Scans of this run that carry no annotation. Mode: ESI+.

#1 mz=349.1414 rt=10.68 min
349.1422 = 100 | 181.0587 = 12 | 277.1831 = 11 | 211.1589 = 9 | 297.1411 = 9 | 95.0863 = 9 | 247.0667 = 9 | 131.0863 = 9 | 169.1949 = 9 | 111.1146 = 8 | 123.0419 = 8 | 119.0843 = 7 | 186.9287 = 7 | 261.1056 = 7 | 298.7194 = 6 | 303.0910 = 6 | 147.1163 = 6 | 286.0438 = 5 | 331.1877 = 5 | 346.7840 = 5 | 109.0929 = 5 | 170.9555 = 5 | 329.3201 = 4

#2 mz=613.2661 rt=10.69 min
613.2654 = 100 | 526.2579 = 38 | 553.2529 = 21 | 353.3021 = 18 | 425.1982 = 17 | 527.2712 = 17 | 554.2498 = 15 | 498.2653 = 15 | 369.2060 = 15 | 451.2138 = 11 | 455.1992 = 9 | 354.1809 = 9 | 525.2478 = 8 | 452.2119 = 7 | 427.2228 = 7 | 570.2846 = 7 | 330.1964 = 7 | 381.1648 = 6 | 438.2011 = 6 | 555.2438 = 6 | 482.2279 = 6 | 483.2347 = 6 | 569.2711 = 6 | 181.1226 = 5 | 327.1873 = 5 | 535.2238 = 5 | 611.4331 = 5 | 480.2116 = 5

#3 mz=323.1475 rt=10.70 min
323.1475 = 100 | 297.1155 = 48 | 281.0827 = 46 | 213.0545 = 34 | 183.0775 = 25 | 270.0911 = 25 | 217.0465 = 25 | 185.0575 = 23 | 288.1941 = 21 | 231.1213 = 20 | 261.8961 = 19 | 120.9897 = 18 | 265.0972 = 16 | 267.1812 = 16 | 305.0079 = 15 | 175.0319 = 15 | 107.0817 = 14 | 321.1694 = 14 | 154.0790 = 14 | 198.1102 = 14 | 291.0564 = 14 | 210.1119 = 13 | 268.9941 = 13 | 166.0825 = 12 | 179.1053 = 12 | 283.0897 = 12 | 231.1024 = 12 | 225.1366 = 11

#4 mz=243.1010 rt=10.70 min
189.0560 = 100 | 243.1037 = 80 | 131.0509 = 37 | 187.0388 = 35 | 201.0454 = 25 | 227.1540 = 23 | 190.0572 = 23 | 212.0837 = 19 | 227.2069 = 16 | 144.0013 = 16 | 81.0318 = 15 | 141.0935 = 15 | 183.0656 = 14 | 199.0778 = 14 | 228.0802 = 14 | 186.1345 = 13 | 200.9997 = 13 | 197.0314 = 12 | 139.0711 = 12 | 197.0549 = 12 | 215.0664 = 11 | 161.9747 = 11 | 189.0291 = 10 | 133.9734 = 10 | 161.0358 = 10 | 147.1006 = 10 | 200.0402 = 9 | 227.0647 = 9

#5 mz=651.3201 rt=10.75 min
578.2910 = 100 | 651.3224 = 73 | 407.2216 = 46 | 607.3295 = 32 | 421.2374 = 32 | 579.2955 = 29 | 478.2296 = 21 | 422.2465 = 21 | 476.2250 = 16 | 608.3230 = 14 | 580.3140 = 13 | 559.2686 = 12 | 477.2219 = 12 | 461.2026 = 11 | 550.2877 = 10 | 433.2002 = 10 | 406.2150 = 9 | 489.2310 = 9 | 450.2984 = 9 | 549.2846 = 9 | 485.2498 = 9 | 522.2913 = 9 | 649.4932 = 9 | 605.2822 = 8 | 523.2941 = 8 | 465.2238 = 8 | 622.2742 = 8 | 575.2602 = 7

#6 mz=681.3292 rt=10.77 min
635.2829 = 100 | 575.2648 = 79 | 636.2932 = 61 | 679.3210 = 19 | 576.2620 = 18 | 474.2315 = 14 | 679.4357 = 13 | 637.2899 = 13 | 558.4457 = 13 | 445.2031 = 11 | 381.1992 = 11 | 530.2308 = 9 | 679.3994 = 9 | 131.0909 = 9 | 573.2542 = 9 | 447.2197 = 9 | 253.1053 = 8 | 370.1484 = 8 | 519.2447 = 8 | 502.2018 = 8 | 504.9402 = 8 | 434.2319 = 8 | 499.2231 = 8 | 517.2241 = 8 | 547.2747 = 8 | 446.2083 = 7 | 313.1175 = 7 | 389.1805 = 7

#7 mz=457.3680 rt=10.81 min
457.3648 = 100 | 439.3523 = 77 | 455.3244 = 47 | 441.3706 = 38 | 455.3763 = 35 | 440.3717 = 32 | 95.0843 = 29 | 81.0706 = 28 | 411.3586 = 26 | 412.3647 = 21 | 121.0659 = 21 | 149.1298 = 21 | 111.1142 = 20 | 243.2082 = 20 | 455.2218 = 20 | 291.1673 = 15 | 382.7911 = 15 | 133.1039 = 15 | 99.0795 = 14 | 445.8331 = 13 | 329.1442 = 13 | 236.1658 = 13 | 195.1094 = 13 | 175.1503 = 12 | 265.1060 = 12 | 192.1816 = 12 | 454.3581 = 12 | 83.0844 = 11

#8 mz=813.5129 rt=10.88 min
813.5137 = 100 | 184.0763 = 21 | 535.3018 = 12 | 519.2990 = 10 | 123.0494 = 5 | 197.0732 = 4 | 221.1362 = 4 | 809.4711 = 4 | 192.9259 = 3 | 428.2562 = 3 | 811.5874 = 3 | 323.1576 = 3 | 437.2206 = 3 | 173.1331 = 3 | 811.7175 = 3 | 732.3904 = 3 | 333.2433 = 3 | 115.0786 = 3 | 185.0398 = 3 | 811.4503 = 3 | 133.1031 = 3 | 363.0956 = 3 | 486.3122 = 2 | 135.1194 = 2 | 232.1107 = 2 | 243.0817 = 2 | 745.4594 = 2 | 317.2102 = 2

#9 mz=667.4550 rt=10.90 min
667.4552 = 100 | 664.4374 = 27 | 664.9401 = 20 | 665.4383 = 14 | 333.2045 = 13 | 665.4923 = 9 | 389.2306 = 9 | 665.9507 = 4 | 334.2099 = 3 | 335.2536 = 2 | 409.2544 = 2 | 581.3871 = 2 | 345.1649 = 2 | 181.0850 = 2 | 663.9388 = 1 | 121.0992 = 1 | 153.0561 = 1 | 665.3141 = 1 | 345.2381 = 1 | 411.1067 = 1 | 609.4103 = 1 | 408.3629 = 1

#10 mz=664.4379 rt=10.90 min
664.4356 = 100 | 333.2030 = 81 | 389.2296 = 49 | 661.4684 = 28 | 335.2563 = 27 | 662.4750 = 25 | 334.2074 = 19 | 121.1046 = 17 | 177.1136 = 12 | 390.2492 = 11 | 95.0868 = 11 | 661.9603 = 10 | 661.4193 = 10 | 315.1938 = 10 | 345.2405 = 9 | 149.1300 = 9 | 316.2007 = 9 | 662.3390 = 8 | 159.1370 = 8 | 353.2315 = 8 | 368.1465 = 8 | 409.2664 = 7 | 381.2845 = 7 | 107.0863 = 7 | 475.2226 = 7 | 341.1538 = 7 | 581.3770 = 7 | 491.2371 = 7

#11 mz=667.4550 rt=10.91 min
667.4557 = 100 | 665.4955 = 9 | 333.2016 = 8 | 389.2283 = 6 | 664.4377 = 5 | 664.9383 = 5 | 665.4417 = 3 | 334.2092 = 3 | 335.2534 = 3 | 581.3752 = 2 | 390.2307 = 1 | 336.2663 = 1 | 665.3718 = 1 | 665.3386 = 1 | 664.7614 = 1 | 137.0536 = 1 | 543.4052 = 1 | 665.2938 = 1 | 377.2183 = 1 | 409.2556 = 1 | 411.0993 = 1 | 317.2164 = 1 | 665.9372 = 1 | 197.0816 = 1 | 345.2349 = 1 | 412.1058 = 1 | 285.1253 = 1 | 303.1538 = 1

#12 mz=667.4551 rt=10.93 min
667.4561 = 100 | 333.2061 = 8 | 389.2293 = 7 | 664.4432 = 6 | 665.4825 = 5 | 665.3341 = 5 | 664.9401 = 3 | 663.9445 = 2 | 664.3255 = 2 | 334.2068 = 2 | 335.2532 = 2 | 665.5323 = 2 | 664.5216 = 1 | 237.1250 = 1 | 281.1422 = 1 | 177.0938 = 1 | 412.0953 = 1 | 325.1620 = 1 | 665.9399 = 1 | 315.1980 = 1 | 253.1474 = 1 | 345.2366 = 1 | 357.2323 = 1 | 269.1396 = 1 | 637.3129 = 1 | 665.6665 = 1 | 217.1907 = 1 | 543.3965 = 1

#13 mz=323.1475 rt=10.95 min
323.1504 = 100 | 285.2787 = 17 | 285.1158 = 14 | 321.1292 = 11 | 213.0515 = 10 | 289.1872 = 10 | 297.1078 = 9 | 140.0848 = 9 | 255.0624 = 9 | 273.1656 = 9 | 271.0949 = 8 | 90.9793 = 8 | 281.0788 = 8 | 256.2741 = 8 | 158.9860 = 8 | 282.3206 = 8 | 311.1228 = 7 | 279.1072 = 7 | 300.2111 = 7 | 201.1602 = 7 | 120.0882 = 7 | 188.1548 = 7 | 189.0897 = 7 | 97.1028 = 6 | 192.8765 = 6 | 248.0700 = 6 | 277.1457 = 6 | 81.0702 = 6

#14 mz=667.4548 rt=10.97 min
667.4605 = 100 | 335.1799 = 41 | 664.4329 = 26 | 391.2069 = 25 | 544.4087 = 23 | 439.2533 = 21 | 439.3585 = 20 | 333.2048 = 18 | 665.3247 = 16 | 389.2303 = 15 | 239.1835 = 15 | 664.4833 = 14 | 665.5054 = 14 | 634.9447 = 14 | 665.0950 = 14 | 391.1656 = 14 | 312.2953 = 13 | 229.0815 = 13 | 409.3126 = 12 | 506.1638 = 11 | 201.1286 = 11 | 95.0857 = 11 | 243.0605 = 11 | 155.0835 = 10 | 182.0441 = 10 | 665.3781 = 10 | 175.1432 = 10 | 345.2350 = 10

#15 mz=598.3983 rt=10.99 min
598.3987 = 100 | 596.5951 = 8 | 210.1176 = 5 | 596.4678 = 5 | 345.2523 = 4 | 253.1390 = 4 | 144.0771 = 4 | 595.4334 = 4 | 81.0711 = 3 | 157.1291 = 3 | 221.1990 = 3 | 361.0709 = 3 | 89.0617 = 3 | 447.2462 = 3 | 378.2159 = 3 | 493.2874 = 3 | 410.2232 = 3 | 237.1111 = 3 | 139.0733 = 3 | 595.2807 = 3 | 517.3895 = 2 | 456.1441 = 2 | 193.0812 = 2 | 254.1399 = 2 | 327.2427 = 2 | 415.7032 = 2 | 317.1789 = 2 | 85.0616 = 2

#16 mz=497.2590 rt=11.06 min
335.1536 = 100 | 335.2557 = 49 | 135.1188 = 45 | 261.2273 = 45 | 225.0417 = 41 | 495.2609 = 41 | 109.1006 = 41 | 336.1509 = 40 | 332.1455 = 39 | 309.1613 = 33 | 170.9899 = 29 | 167.0116 = 28 | 369.1526 = 28 | 95.0857 = 28 | 189.1687 = 27 | 188.1511 = 26 | 241.0504 = 26 | 91.0411 = 26 | 461.2943 = 26 | 336.2679 = 25 | 157.0145 = 24 | 251.0865 = 24 | 279.0840 = 24 | 162.0911 = 23 | 173.1310 = 23 | 205.1019 = 23 | 337.1468 = 22 | 137.0582 = 22

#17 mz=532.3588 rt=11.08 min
532.3610 = 100 | 530.4102 = 8 | 529.4448 = 4 | 515.3792 = 3 | 177.1123 = 3 | 142.9794 = 3 | 376.2035 = 3 | 479.6759 = 3 | 298.1697 = 2 | 530.2642 = 2 | 167.0841 = 2 | 306.2230 = 2 | 89.0636 = 2 | 163.0996 = 2 | 261.1532 = 2 | 395.2342 = 2 | 493.3755 = 2 | 529.3904 = 2 | 191.1304 = 2 | 529.3481 = 2 | 151.0697 = 2 | 515.4678 = 2 | 119.0835 = 2 | 379.1813 = 2 | 254.1384 = 2 | 353.4157 = 2 | 375.2924 = 2 | 469.6584 = 2

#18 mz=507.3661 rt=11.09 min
507.3694 = 100 | 505.3969 = 10 | 281.0761 = 9 | 251.0718 = 7 | 229.0862 = 7 | 195.0983 = 5 | 299.0898 = 4 | 433.2161 = 4 | 313.1969 = 4 | 427.2077 = 4 | 490.4373 = 4 | 299.1520 = 3 | 415.2524 = 3 | 95.0494 = 3 | 165.1266 = 3 | 356.1801 = 3 | 459.3163 = 3 | 137.0968 = 3 | 255.2742 = 3 | 132.0997 = 3 | 111.1215 = 3 | 113.1334 = 3 | 251.1202 = 3 | 351.1615 = 3 | 392.2039 = 3 | 395.7364 = 3 | 283.0635 = 3 | 98.0673 = 3

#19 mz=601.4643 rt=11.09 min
601.4637 = 100 | 598.3984 = 9 | 599.4705 = 8 | 223.0907 = 6 | 123.1171 = 5 | 169.1527 = 5 | 471.2254 = 5 | 236.1534 = 5 | 95.0857 = 4 | 341.1596 = 4 | 558.3200 = 4 | 599.8909 = 4 | 125.0549 = 4 | 177.1254 = 4 | 313.1255 = 4 | 598.2131 = 4 | 205.1974 = 4 | 357.1626 = 4 | 385.7608 = 4 | 91.0541 = 4 | 566.4324 = 4 | 323.2308 = 3 | 415.3629 = 3 | 599.3893 = 3 | 250.1850 = 3 | 261.2191 = 3 | 460.3423 = 3 | 598.6144 = 3

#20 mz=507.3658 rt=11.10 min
507.3648 = 100 | 281.0767 = 11 | 89.0600 = 10 | 505.3865 = 8 | 188.1056 = 7 | 251.1187 = 7 | 195.0997 = 7 | 187.0460 = 7 | 499.3546 = 4 | 277.8436 = 4 | 313.2749 = 4 | 395.7529 = 4 | 161.1366 = 4 | 259.0556 = 4 | 151.0390 = 4 | 505.3221 = 4 | 195.0041 = 4 | 335.1486 = 4 | 358.2750 = 4 | 469.4157 = 3 | 137.0972 = 3 | 181.0506 = 3 | 251.0314 = 3 | 229.0885 = 3 | 244.0622 = 3 | 437.2058 = 3 | 133.0834 = 3 | 256.2664 = 3

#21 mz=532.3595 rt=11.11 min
532.3553 = 100 | 530.4000 = 14 | 529.3858 = 14 | 227.1306 = 13 | 97.0989 = 13 | 341.3032 = 13 | 280.2637 = 10 | 529.4227 = 10 | 245.1380 = 10 | 511.3550 = 9 | 398.9701 = 8 | 196.1035 = 7 | 285.1434 = 7 | 331.1645 = 6 | 93.0774 = 6 | 133.0958 = 6 | 195.1020 = 6 | 467.3574 = 6 | 83.0885 = 6 | 137.0993 = 6 | 193.0290 = 6 | 529.2913 = 6 | 530.2573 = 6 | 180.0838 = 6 | 405.1931 = 6 | 123.0757 = 5 | 215.1767 = 5 | 283.2084 = 5

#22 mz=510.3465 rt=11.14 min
510.3483 = 100 | 507.3640 = 32 | 507.2699 = 11 | 325.1303 = 10 | 251.0677 = 10 | 490.3657 = 9 | 91.0573 = 9 | 111.0421 = 8 | 192.1100 = 8 | 471.7893 = 7 | 93.0738 = 7 | 217.2013 = 7 | 283.2587 = 7 | 361.1766 = 7 | 489.1850 = 7 | 85.0997 = 6 | 97.0658 = 6 | 220.2170 = 6 | 249.2512 = 6 | 229.0853 = 6 | 256.2650 = 6 | 373.2137 = 6 | 463.3527 = 6 | 123.1151 = 6 | 167.0064 = 6 | 231.1769 = 6 | 243.1342 = 6 | 274.2796 = 6

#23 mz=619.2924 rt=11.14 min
619.2916 = 100 | 461.2359 = 35 | 561.2856 = 26 | 617.4882 = 20 | 474.2338 = 14 | 473.2384 = 13 | 444.2302 = 12 | 445.2040 = 12 | 460.2274 = 11 | 487.2554 = 10 | 488.2568 = 9 | 617.2925 = 9 | 97.0637 = 9 | 459.2263 = 9 | 531.2353 = 9 | 559.2755 = 9 | 287.9455 = 8 | 562.2910 = 8 | 418.1999 = 8 | 342.3088 = 8 | 123.0828 = 7 | 433.2343 = 7 | 593.2505 = 7 | 593.2940 = 7 | 458.2479 = 7 | 447.2209 = 6 | 459.2595 = 6 | 174.9503 = 6

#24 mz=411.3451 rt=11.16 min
411.3449 = 100 | 409.3323 = 8 | 123.1171 = 6 | 115.9618 = 5 | 409.2586 = 5 | 97.0605 = 4 | 325.2130 = 4 | 409.1449 = 4 | 81.0747 = 4 | 126.9806 = 4 | 217.1969 = 4 | 287.2305 = 4 | 105.0713 = 3 | 203.1789 = 3 | 207.1011 = 3 | 83.0850 = 3 | 193.1368 = 3 | 237.1146 = 3 | 352.6845 = 3 | 159.1191 = 3 | 165.1579 = 3 | 84.0408 = 3 | 122.0371 = 3 | 165.0490 = 3 | 391.3654 = 3 | 408.8980 = 3 | 89.0624 = 3 | 269.2277 = 3

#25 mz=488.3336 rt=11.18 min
488.3384 = 100 | 485.3585 = 14 | 485.2245 = 13 | 486.3997 = 11 | 145.1060 = 10 | 463.3967 = 10 | 107.0504 = 9 | 448.3248 = 9 | 424.9001 = 9 | 329.1487 = 8 | 338.7611 = 8 | 167.0987 = 8 | 447.3351 = 8 | 173.1341 = 7 | 209.1482 = 7 | 276.2019 = 7 | 429.2039 = 7 | 469.2293 = 7 | 79.0503 = 7 | 119.0902 = 7 | 409.3011 = 7 | 421.2581 = 7 | 184.8846 = 7 | 410.9321 = 7 | 319.2279 = 7 | 447.5414 = 7 | 405.3368 = 6 | 486.1701 = 6

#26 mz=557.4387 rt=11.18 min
557.4407 = 100 | 554.3984 = 6 | 555.2498 = 5 | 137.0586 = 5 | 97.0643 = 5 | 555.2875 = 4 | 279.1556 = 4 | 552.8500 = 4 | 135.1207 = 3 | 121.0640 = 3 | 275.1756 = 3 | 555.3958 = 3 | 173.1220 = 3 | 511.3466 = 3 | 521.4908 = 3 | 193.0871 = 3 | 346.2691 = 3 | 246.0848 = 3 | 416.2263 = 3 | 451.3672 = 3 | 504.4105 = 3 | 161.1296 = 3 | 343.7355 = 3 | 213.1137 = 3 | 253.2243 = 3 | 273.1897 = 3 | 493.7400 = 3 | 554.5238 = 2

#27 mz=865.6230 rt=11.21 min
865.6230 = 100 | 643.2830 = 4 | 863.5836 = 2 | 447.2151 = 1 | 621.3039 = 1 | 445.2880 = 1 | 862.5511 = 1 | 862.6758 = 1 | 679.2348 = 1 | 403.1950 = 1 | 861.6152 = 1 | 585.4523 = 1 | 283.1004 = 1 | 619.6969 = 1 | 862.5984 = 1 | 90.0553 = 1 | 189.0604 = 1 | 425.0493 = 1 | 427.3542 = 1 | 438.1102 = 1 | 480.2820 = 1 | 653.2403 = 1 | 578.3317 = 1 | 311.0555 = 1 | 395.3807 = 1 | 623.3052 = 1 | 644.2869 = 1 | 117.0902 = 1

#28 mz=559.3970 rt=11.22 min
559.3992 = 100 | 557.4404 = 92 | 279.1568 = 12 | 557.3723 = 5 | 107.0865 = 5 | 335.2627 = 4

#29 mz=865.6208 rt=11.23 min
865.6219 = 100 | 643.2993 = 3 | 184.0751 = 2 | 161.1008 = 2 | 186.1437 = 2 | 863.0793 = 2 | 621.3060 = 2 | 863.6236 = 2 | 439.3601 = 2 | 397.1921 = 1 | 561.2722 = 1 | 256.0954 = 1 | 495.1682 = 1 | 622.3115 = 1 | 509.1408 = 1 | 781.5454 = 1 | 863.5464 = 1 | 125.0201 = 1 | 431.3026 = 1 | 486.7936 = 1 | 640.5722 = 1 | 328.1942 = 1 | 553.8622 = 1 | 279.2357 = 1 | 431.2613 = 1 | 179.1429 = 1 | 479.2246 = 1 | 560.4075 = 1

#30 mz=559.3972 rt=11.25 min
559.3967 = 100 | 557.4398 = 77 | 223.1320 = 5 | 543.4117 = 5 | 556.2707 = 4 | 557.2891 = 4 | 81.0710 = 4 | 149.0644 = 3 | 337.2619 = 3

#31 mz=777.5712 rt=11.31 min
777.5713 = 100 | 337.2755 = 5 | 615.4930 = 3 | 775.4484 = 3 | 338.2775 = 2 | 617.4858 = 2 | 445.3670 = 2 | 533.4199 = 2 | 775.5388 = 2 | 123.0404 = 2 | 153.1194 = 2 | 774.4996 = 2 | 614.5119 = 2 | 339.2935 = 2 | 198.0918 = 2 | 294.1751 = 2 | 338.3412 = 2 | 339.3498 = 2 | 725.5219 = 2 | 651.4598 = 2 | 585.3807 = 2 | 208.0884 = 2 | 315.1042 = 2 | 518.3519 = 2 | 672.6320 = 2 | 618.5143 = 2 | 161.1251 = 1 | 203.1056 = 1

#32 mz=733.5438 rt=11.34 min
733.5447 = 100 | 731.5469 = 1 | 731.4909 = 1 | 730.5240 = 1 | 330.8935 = 1 | 426.3413 = 1 | 266.1241 = 1 | 419.3252 = 1 | 177.0495 = 1 | 345.1846 = 1 | 729.6594 = 1 | 730.4622 = 1 | 145.1093 = 1 | 377.3761 = 1 | 201.0121 = 1 | 607.9124 = 1 | 579.8094 = 1 | 611.4985 = 1 | 731.3357 = 1 | 133.0992 = 1 | 358.2734 = 1 | 157.1231 = 1 | 165.0537 = 1 | 219.0481 = 1 | 589.4945 = 1 | 412.1319 = 1 | 413.3498 = 1 | 549.3488 = 1

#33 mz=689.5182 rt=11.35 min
689.5176 = 100 | 687.4703 = 2 | 686.4702 = 1 | 394.2414 = 1 | 166.1292 = 1 | 687.3914 = 1 | 439.5298 = 1 | 124.0812 = 1 | 647.4581 = 1 | 127.0768 = 1 | 653.4940 = 1 | 243.0573 = 1

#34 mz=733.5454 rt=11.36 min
733.5441 = 100 | 135.1174 = 15 | 80.9469 = 14 | 730.5962 = 12 | 731.4855 = 11 | 187.1511 = 11 | 300.0784 = 10 | 118.0960 = 10 | 259.8507 = 10 | 211.2079 = 10 | 731.5311 = 10 | 164.1521 = 10 | 211.0615 = 9 | 469.3245 = 9 | 243.2096 = 9 | 435.1874 = 9 | 175.1319 = 9 | 265.1937 = 9 | 604.5050 = 9 | 108.0878 = 8 | 260.0898 = 8 | 347.2986 = 8 | 369.0098 = 8 | 87.0518 = 8 | 115.0763 = 8 | 209.0035 = 8 | 724.6254 = 8 | 97.1005 = 8

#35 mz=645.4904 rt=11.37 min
645.4925 = 100 | 643.2897 = 27 | 643.4510 = 2 | 175.1123 = 2 | 121.0611 = 2 | 613.4561 = 2 | 622.7121 = 1 | 346.9974 = 1 | 531.3033 = 1 | 642.4430 = 1 | 643.5219 = 1 | 639.3900 = 1 | 251.1269 = 1 | 292.3072 = 1 | 433.1808 = 1 | 386.0383 = 1 | 517.5063 = 1 | 81.0693 = 1 | 94.0375 = 1 | 481.3963 = 1 | 123.0409 = 1

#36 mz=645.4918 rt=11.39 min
645.4926 = 100 | 643.2912 = 15 | 643.4774 = 1 | 391.2110 = 1 | 335.1823 = 1 | 642.5661 = 1 | 643.2156 = 1

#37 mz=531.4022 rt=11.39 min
531.4031 = 100 | 529.3832 = 7 | 529.4303 = 6 | 193.1182 = 3 | 194.1244 = 3 | 339.1834 = 3 | 251.1281 = 2 | 259.0963 = 2 | 490.2236 = 2 | 199.1242 = 2 | 282.2730 = 2 | 493.3721 = 2 | 127.1133 = 2 | 291.2580 = 2 | 133.0022 = 2 | 529.2984 = 2 | 220.2168 = 2 | 207.1339 = 2 | 455.1450 = 2 | 153.0518 = 2 | 175.1445 = 2 | 207.0640 = 2 | 255.1214 = 2 | 422.1875 = 2 | 433.2679 = 2 | 529.2345 = 2 | 97.0610 = 2 | 121.0618 = 2

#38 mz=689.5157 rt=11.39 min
689.5189 = 100 | 687.4990 = 11 | 686.4588 = 8 | 268.2655 = 8 | 295.1481 = 6 | 563.5202 = 6 | 687.3524 = 6 | 405.3061 = 5 | 429.3660 = 5 | 337.2331 = 5 | 327.1946 = 5 | 338.2321 = 5 | 225.1133 = 5 | 205.1564 = 4 | 287.2002 = 4 | 99.0789 = 4 | 418.2693 = 4 | 475.3681 = 4 | 157.1236 = 4 | 664.9852 = 4 | 107.0838 = 4 | 377.2584 = 4 | 308.3355 = 4 | 81.0685 = 4 | 505.3916 = 4 | 97.0663 = 4 | 109.0669 = 4 | 152.8783 = 4

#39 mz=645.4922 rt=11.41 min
645.4921 = 100 | 335.1827 = 24 | 643.2899 = 20 | 391.2116 = 14 | 137.0583 = 5 | 336.1864 = 4 | 392.2107 = 3 | 643.4481 = 3 | 237.1076 = 3 | 643.4879 = 3 | 133.0990 = 2 | 327.1360 = 2 | 239.2406 = 2 | 253.1093 = 1 | 265.1098 = 1 | 593.1143 = 1 | 405.3692 = 1 | 278.1808 = 1 | 387.3175 = 1 | 351.2172 = 1 | 277.1839 = 1 | 211.0989 = 1 | 295.1538 = 1 | 161.0975 = 1 | 642.3162 = 1 | 85.1038 = 1 | 157.0188 = 1 | 313.2756 = 1

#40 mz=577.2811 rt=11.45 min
577.2832 = 100 | 549.2859 = 56 | 503.2458 = 39 | 550.2904 = 19 | 504.2469 = 18 | 421.2393 = 12 | 461.1978 = 11 | 406.2152 = 10 | 476.2207 = 8 | 488.2180 = 7 | 391.1916 = 6 | 405.2066 = 5 | 422.2476 = 4 | 551.2910 = 4 | 407.2148 = 3 | 557.6066 = 3 | 473.2018 = 3 | 420.2304 = 3 | 489.2245 = 3 | 462.1984 = 3 | 477.2264 = 3 | 447.2234 = 3 | 445.2017 = 2 | 505.2473 = 2 | 521.2558 = 2

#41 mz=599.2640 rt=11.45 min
599.2642 = 100 | 483.1806 = 5 | 498.2057 = 4 | 596.6028 = 4 | 596.4976 = 4 | 597.4034 = 3 | 97.1022 = 3 | 597.5031 = 3 | 597.2057 = 2 | 571.2298 = 2 | 596.3907 = 2 | 539.4457 = 2 | 497.1909 = 2 | 440.3473 = 2 | 589.7834 = 2 | 576.3735 = 2 | 597.3444 = 2 | 165.0893 = 1 | 323.2351 = 1 | 479.2477 = 1 | 597.4644 = 1 | 521.2541 = 1 | 305.1727 = 1 | 596.3266 = 1 | 89.0609 = 1 | 123.0409 = 1 | 504.8212 = 1 | 565.2857 = 1

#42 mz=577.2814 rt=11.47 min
577.2812 = 100 | 549.2888 = 57 | 503.2425 = 52 | 550.2878 = 29 | 461.1986 = 11 | 421.2396 = 10 | 504.2495 = 10 | 488.2224 = 9 | 391.1909 = 8 | 476.2210 = 8 | 406.2167 = 8 | 575.5000 = 7 | 433.2060 = 6 | 349.1422 = 6 | 422.2365 = 6 | 420.2285 = 6 | 390.1836 = 5 | 405.2096 = 5 | 521.2553 = 5 | 551.2914 = 5 | 474.2078 = 5 | 575.4160 = 4 | 445.2038 = 4 | 407.2292 = 4 | 419.2231 = 4 | 346.2587 = 4 | 489.2202 = 3 | 121.1002 = 3

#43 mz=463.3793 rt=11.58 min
463.3829 = 100 | 95.0874 = 27 | 399.3620 = 25 | 445.3694 = 16 | 443.3391 = 15 | 417.3748 = 14 | 151.0737 = 13 | 446.3899 = 13 | 401.3453 = 12 | 203.1144 = 11 | 221.1225 = 11 | 225.1118 = 11 | 447.4374 = 11 | 125.1009 = 11 | 143.0835 = 10 | 235.1416 = 10 | 373.3559 = 10 | 447.3587 = 9 | 140.0803 = 9 | 266.8107 = 9 | 97.1034 = 9 | 163.0761 = 9 | 125.0651 = 8 | 401.2971 = 8 | 105.0687 = 8 | 121.0975 = 8 | 220.1088 = 8 | 133.0827 = 8

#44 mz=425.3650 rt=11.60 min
425.3595 = 100 | 95.0844 = 15 | 133.1024 = 12 | 81.0732 = 10 | 409.3816 = 10 | 135.1171 = 9 | 201.1652 = 8 | 223.0860 = 7 | 185.1304 = 7 | 223.1320 = 7 | 137.0624 = 6 | 382.0955 = 6 | 161.1303 = 6 | 423.3555 = 6 | 213.1589 = 6 | 283.2444 = 6 | 177.0938 = 6 | 241.1995 = 6 | 259.2109 = 6 | 131.0882 = 5 | 307.2084 = 5 | 367.3323 = 5 | 134.1093 = 5 | 332.1253 = 5 | 407.3957 = 5 | 316.2802 = 5 | 423.2099 = 5 | 111.1186 = 5

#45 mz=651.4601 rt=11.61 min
651.4594 = 100 | 648.4443 = 5 | 649.3317 = 3 | 631.4857 = 3 | 649.4664 = 3 | 649.4044 = 3 | 649.7581 = 3 | 335.2582 = 3 | 317.2099 = 3 | 647.4755 = 3 | 613.4761 = 2 | 556.3919 = 2 | 295.1123 = 2 | 309.1870 = 2 | 630.4484 = 2 | 228.9479 = 2 | 336.2538 = 2 | 81.0334 = 2 | 612.4750 = 2 | 398.0973 = 2 | 649.5181 = 2 | 181.0927 = 2 | 524.3813 = 2 | 293.1717 = 2 | 609.2460 = 2 | 640.9885 = 2 | 648.5055 = 2 | 185.8929 = 2

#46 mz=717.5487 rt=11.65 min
717.5499 = 100 | 715.5365 = 5 | 262.2545 = 3 | 309.2415 = 3 | 337.2719 = 3 | 575.5130 = 3 | 338.2792 = 2 | 333.2060 = 2 | 697.5397 = 2 | 250.2526 = 2 | 235.1318 = 2 | 593.4842 = 2 | 600.4594 = 2 | 306.2836 = 2 | 696.5301 = 2 | 193.1569 = 2 | 594.5553 = 2 | 249.1172 = 2 | 602.4406 = 2 | 501.3629 = 2 | 123.1203 = 1 | 190.9073 = 1 | 128.0795 = 1 | 572.4808 = 1 | 201.1072 = 1 | 576.4368 = 1 | 282.2816 = 1 | 283.2101 = 1

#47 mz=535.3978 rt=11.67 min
535.3987 = 100 | 533.4175 = 8 | 277.1425 = 6 | 281.1767 = 6 | 281.2932 = 6 | 511.3759 = 5 | 313.2860 = 5 | 283.2841 = 5 | 161.1358 = 5 | 282.2842 = 5 | 532.4417 = 4 | 171.1219 = 4 | 314.2861 = 4 | 95.0139 = 4 | 533.2545 = 4 | 337.1132 = 4 | 396.2784 = 4 | 193.1212 = 4 | 81.0701 = 3 | 179.0668 = 3 | 279.1329 = 3 | 401.1031 = 3 | 247.2074 = 3 | 320.1486 = 3 | 474.3354 = 3 | 289.0875 = 3 | 97.1019 = 3 | 121.0702 = 3

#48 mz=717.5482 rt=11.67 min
717.5488 = 100 | 262.2533 = 6 | 282.2838 = 5 | 534.4958 = 3 | 715.5369 = 3 | 211.0943 = 2 | 465.2330 = 2 | 714.5764 = 2 | 121.1048 = 2 | 696.5225 = 2 | 589.4963 = 2 | 715.5926 = 2 | 184.8983 = 2 | 278.1495 = 2 | 715.4883 = 2 | 699.4974 = 2 | 139.1464 = 2 | 255.1217 = 2 | 163.0771 = 2 | 554.4960 = 2 | 171.0997 = 2 | 353.1682 = 2 | 349.2904 = 1 | 543.4355 = 1 | 393.2952 = 1 | 135.1185 = 1 | 149.0005 = 1 | 246.2456 = 1

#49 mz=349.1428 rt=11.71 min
349.1450 = 100 | 179.1419 = 11 | 347.1859 = 6 | 126.9699 = 5 | 131.0826 = 5 | 292.1163 = 5 | 194.0826 = 5 | 347.1508 = 5 | 266.7469 = 5 | 308.0399 = 5 | 123.1175 = 5 | 251.2787 = 5 | 139.9849 = 4 | 347.2185 = 4 | 275.0247 = 4 | 246.1812 = 4 | 293.2102 = 4 | 165.1422 = 4 | 315.2023 = 4 | 347.2426 = 4 | 231.0910 = 4 | 305.1447 = 4 | 331.2645 = 4 | 109.0609 = 4 | 135.0392 = 4 | 184.8884 = 3 | 279.1977 = 3 | 167.0899 = 3

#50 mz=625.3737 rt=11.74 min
625.3763 = 100 | 622.0268 = 15 | 623.3566 = 9 | 622.3069 = 8 | 119.0875 = 6 | 623.0330 = 5 | 367.2512 = 2 | 623.4324 = 2 | 549.2958 = 2 | 562.3007 = 2 | 115.9710 = 2 | 446.2013 = 2 | 264.2687 = 2 | 325.1638 = 2 | 353.1651 = 2 | 162.9075 = 2 | 605.5001 = 1 | 568.4159 = 1 | 550.2894 = 1 | 287.2126 = 1 | 595.3506 = 1 | 163.1116 = 1 | 367.1317 = 1 | 609.4484 = 1 | 610.2407 = 1 | 168.0799 = 1 | 294.2010 = 1 | 337.2404 = 1

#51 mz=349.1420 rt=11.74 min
349.1432 = 100 | 123.0791 = 31 | 330.6603 = 16 | 347.1752 = 16 | 99.0396 = 13 | 233.1174 = 13 | 242.8520 = 13 | 236.1027 = 12 | 116.9912 = 12 | 191.0642 = 12 | 295.9353 = 11 | 83.0843 = 11 | 144.0068 = 11 | 197.0768 = 11 | 227.0725 = 11 | 326.7106 = 11 | 347.2455 = 11 | 254.2494 = 10 | 219.0975 = 9 | 232.0659 = 9 | 270.1862 = 9 | 307.0689 = 9 | 113.0565 = 8 | 165.1646 = 8 | 209.0567 = 7 | 331.1683 = 7

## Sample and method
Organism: Citrus sinensis
Mass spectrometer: maXis 4G
Preparation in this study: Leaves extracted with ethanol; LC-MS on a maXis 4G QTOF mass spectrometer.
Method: maXis 4G LC-MS
Extract: ethanol
Material: leaf
Project: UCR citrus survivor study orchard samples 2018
